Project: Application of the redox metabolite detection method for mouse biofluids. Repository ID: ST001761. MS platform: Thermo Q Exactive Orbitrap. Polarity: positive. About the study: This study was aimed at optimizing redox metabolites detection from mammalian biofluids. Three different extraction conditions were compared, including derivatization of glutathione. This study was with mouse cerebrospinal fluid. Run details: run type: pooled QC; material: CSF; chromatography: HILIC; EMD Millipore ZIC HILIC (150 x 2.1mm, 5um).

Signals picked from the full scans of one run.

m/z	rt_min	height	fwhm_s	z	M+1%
126.091	14.53	2.1e4	18	-	-
260.912	14.56	2.5e4	157	-	-
156.150	14.56	2.3e4	27	-	-
254.994	14.56	2.0e4	26	-	-
83.085	14.56	1.9e4	11	-	-
614.482	14.56	1.7e4	18	-	-
111.117	14.58	2.2e4	11	-	-
158.093	14.61	4.0e4	32	-	-
197.154	14.61	2.3e4	45	-	-
292.908	14.61	2.1e4	8	-	-
352.921	14.61	2.1e4	24	-	-
150.091	14.61	1.9e4	17	-	-
87.044	14.61	1.8e4	30	-	-
121.101	14.61	1.8e4	20	-	-
175.111	14.64	3.8e4	21	-	-
191.128	14.64	3.0e4	112	-	-
220.919	14.64	2.3e4	36	-	-
91.054	14.64	1.9e4	20	-	-
130.098	14.66	3.8e4	27	-	-
178.123	14.66	3.4e4	215	-	-
251.046	14.66	2.5e4	24	-	-
122.071	14.66	2.3e4	66	-	-
573.491	14.66	1.8e4	17	-	-
224.185	14.66	1.8e4	8	-	-
197.101	14.69	5.0e4	26	-	-
236.897	14.69	3.5e4	156	-	-
175.127	14.69	2.7e4	24	-	-
219.083	14.69	2.4e4	20	-	-
153.139	14.69	1.9e4	27	-	-
101.071	14.69	1.7e4	15	-	-
176.116	14.71	8.3e4	27	-	-
430.000	14.71	4.6e4	27	-	-
456.938	14.71	4.2e4	26	-	-
308.279	14.71	2.5e4	15	-	-
74.079	14.71	2.4e4	14	-	-
520.436	14.71	2.0e4	11	-	-
156.113	14.71	2.0e4	18	-	-
187.132	14.71	1.9e4	45	-	-
195.138	14.71	1.9e4	17	-	-
268.190	14.71	1.8e4	12	-	-
184.130	14.74	7.1e4	27	-	-
116.071	14.74	3.1e4	57	-	-
142.134	14.74	2.6e4	212	-	-
293.195	14.74	2.0e4	12	-	-
160.181	14.76	2.5e4	110	-	-
179.091	14.76	2.0e4	21	-	-
300.201	14.76	1.9e4	18	-	-
185.118	14.79	5.1e4	35	-	-
175.113	14.79	3.3e4	15	-	-
408.272	14.79	3.0e4	93	-	-
157.086	14.79	2.8e4	63	-	-
138.105	14.79	2.3e4	26	-	-
96.044	14.79	2.1e4	18	-	-
400.350	14.79	1.9e4	32	-	-
285.200	14.79	1.9e4	35	-	-
70.065	14.79	1.8e4	23	-	-
207.109	14.81	5.4e4	23	-	-
103.131	14.81	2.9e4	311	-	-
185.154	14.81	2.6e4	61	-	-
760.218	14.81	2.4e4	20	-	-
223.169	14.84	2.0e4	21	-	-
185.120	14.86	2.7e4	11	-	-
242.914	14.89	3.5e4	12	-	-
226.097	14.89	3.0e4	241	-	-
230.175	14.89	2.9e4	101	-	-
229.091	14.89	2.2e4	15	-	-
140.107	14.89	2.1e4	42	-	-
139.018	14.91	1.0e5	15	-	-
167.104	14.91	2.8e4	30	-	-
122.084	14.91	2.6e4	21	-	-
121.076	14.91	2.3e4	12	-	-
109.076	14.91	2.0e4	39	-	-
112.087	14.91	2.0e4	24	-	-
174.112	14.91	1.9e4	27	-	-
164.136	14.91	1.9e4	18	-	-
346.982	14.91	1.8e4	29	-	-
163.112	14.94	2.2e4	54	-	-
113.071	14.94	2.1e4	42	-	-
150.091	14.94	2.0e4	18	-	-
131.118	14.94	2.0e4	12	-	-
180.087	14.94	1.9e4	11	-	-
400.305	14.94	1.8e4	12	-	-
449.366	14.96	3.1e4	126	-	-
177.113	14.96	2.8e4	47	-	-
279.180	14.96	2.7e4	29	-	-
305.268	14.96	2.3e4	15	-	-
118.123	14.96	2.0e4	51	-	-
210.112	14.96	2.0e4	11	-	-
200.128	14.96	1.7e4	29	-	-
612.181	14.99	3.0e4	239	-	-
312.228	14.99	2.2e4	42	-	-
231.159	14.99	2.0e4	41	-	-
293.174	14.99	2.0e4	11	-	-
277.179	14.99	1.9e4	20	-	-
120.972	15.01	5.2e4	173	-	-
74.079	15.04	2.6e4	256	-	-
550.217	15.04	2.6e4	92	-	-
144.175	15.04	1.8e4	27	-	-
378.874	15.04	1.7e4	15	-	-
141.102	15.06	2.5e4	84	-	-
